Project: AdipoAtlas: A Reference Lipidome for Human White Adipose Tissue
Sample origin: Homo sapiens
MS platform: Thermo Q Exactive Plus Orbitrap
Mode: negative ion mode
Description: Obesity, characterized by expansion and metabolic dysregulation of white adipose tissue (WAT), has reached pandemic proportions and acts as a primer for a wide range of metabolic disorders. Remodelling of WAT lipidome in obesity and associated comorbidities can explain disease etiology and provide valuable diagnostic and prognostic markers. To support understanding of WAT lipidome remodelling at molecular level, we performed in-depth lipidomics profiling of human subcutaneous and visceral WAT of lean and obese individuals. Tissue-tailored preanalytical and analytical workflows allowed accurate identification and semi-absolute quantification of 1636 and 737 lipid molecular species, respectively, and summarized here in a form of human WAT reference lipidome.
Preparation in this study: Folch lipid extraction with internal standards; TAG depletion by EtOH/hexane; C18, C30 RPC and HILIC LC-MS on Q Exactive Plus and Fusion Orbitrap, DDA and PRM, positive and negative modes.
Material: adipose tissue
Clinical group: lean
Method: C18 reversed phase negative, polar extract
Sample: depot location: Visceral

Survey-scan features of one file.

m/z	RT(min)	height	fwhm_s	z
264.849	27.68	5.0e4	11	-
530.821	27.68	4.7e4	8	-
284.891	27.68	3.8e4	10	-
352.857	27.68	3.5e4	8	-
464.794	27.68	3.5e4	7	-
161.013	27.68	3.4e4	5	-
206.834	27.68	1.1e6	9	-
218.861	27.68	7.7e5	6	-
166.839	27.68	5.0e5	21	-
156.929	27.68	2.5e5	10	-
112.940	27.68	1.9e5	9	-
458.838	27.68	1.8e5	8	1
174.960	27.68	1.3e5	6	-
202.918	27.68	1.1e5	13	-
438.805	27.68	1.1e5	7	-
436.807	27.68	1.0e5	8	-
655.784	27.68	9.2e4	11	-
222.899	27.68	7.4e4	10	-
587.797	27.68	7.0e4	10	-
132.966	27.68	4.8e4	13	-
420.796	27.68	4.0e4	12	-
376.834	27.68	3.9e4	11	-
154.933	27.69	4.1e5	12	-
200.919	27.69	1.9e5	11	-
262.851	27.69	1.8e5	16	-
158.928	27.69	1.6e5	12	-
240.892	27.69	1.4e5	19	-
457.839	27.69	1.2e5	11	-
527.824	27.69	8.0e4	12	-
633.754	27.69	6.3e4	10	-
354.844	27.69	5.9e4	7	-
314.900	27.69	5.1e4	12	-
595.811	27.69	4.9e4	17	-
320.849	27.69	4.5e4	12	-
566.765	27.69	4.3e4	8	-
400.863	27.69	4.1e4	13	-
785.741	27.69	3.9e4	8	-
320.809	27.69	3.5e4	18	-
113.024	27.69	3.4e4	4	-
282.883	27.70	3.7e5	20	1
